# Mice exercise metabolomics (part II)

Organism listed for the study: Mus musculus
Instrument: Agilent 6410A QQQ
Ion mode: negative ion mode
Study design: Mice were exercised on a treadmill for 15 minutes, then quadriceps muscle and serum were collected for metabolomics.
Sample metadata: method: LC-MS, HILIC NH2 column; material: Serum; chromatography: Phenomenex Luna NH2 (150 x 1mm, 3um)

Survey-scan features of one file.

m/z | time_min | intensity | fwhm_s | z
192.076 | 12.51 | 1.6e3 | 92 | -
417.080 | 12.51 | 1.4e3 | 90 | -
176.901 | 12.54 | 1.5e3 | 38 | -
196.911 | 12.54 | 1.3e3 | 22 | -
352.046 | 12.56 | 1.6e3 | 139 | -
459.299 | 12.56 | 1.2e3 | 14 | -
607.385 | 12.57 | 1.6e3 | 273 | -
245.111 | 12.57 | 1.2e3 | 12 | -
155.072 | 12.59 | 1.5e3 | 76 | -
277.136 | 12.61 | 1.6e3 | 40 | -
317.160 | 12.61 | 1.3e3 | 32 | -
187.103 | 12.62 | 1.7e3 | 46 | -
256.243 | 12.64 | 2.2e3 | 142 | -
199.176 | 12.64 | 1.6e3 | 48 | -
253.027 | 12.66 | 2.0e3 | 28 | -
241.222 | 12.69 | 2.0e3 | 18 | -
196.915 | 12.69 | 1.5e3 | 24 | -
475.297 | 12.71 | 1.2e3 | 15 | -
274.887 | 12.71 | 1.2e3 | 15 | -
581.368 | 12.72 | 1.7e3 | 105 | -
271.098 | 12.72 | 1.4e3 | 7 | -
261.133 | 12.76 | 1.4e3 | 11 | -
389.199 | 12.77 | 1.2e3 | 16 | -
110.983 | 12.79 | 1.6e3 | 76 | -
245.110 | 12.79 | 1.4e3 | 35 | -
143.077 | 12.81 | 1.2e3 | 100 | -
258.929 | 12.82 | 2.2e3 | 37 | -
187.099 | 12.84 | 1.3e3 | 9 | -
447.274 | 12.86 | 1.9e3 | 21 | 1
289.133 | 12.86 | 1.3e3 | 8 | -
461.282 | 12.87 | 1.4e3 | 41 | -
333.164 | 12.87 | 1.3e3 | 7 | -
261.138 | 12.87 | 1.2e3 | 4 | -
231.095 | 12.87 | 1.2e3 | 11 | -
259.125 | 12.89 | 1.6e3 | 26 | -
176.901 | 12.89 | 1.5e3 | 16 | -
177.048 | 12.91 | 2.1e3 | 19 | -
133.004 | 12.92 | 1.5e3 | 38 | -
293.185 | 12.92 | 1.4e3 | 6 | -
275.121 | 12.94 | 1.6e3 | 6 | -
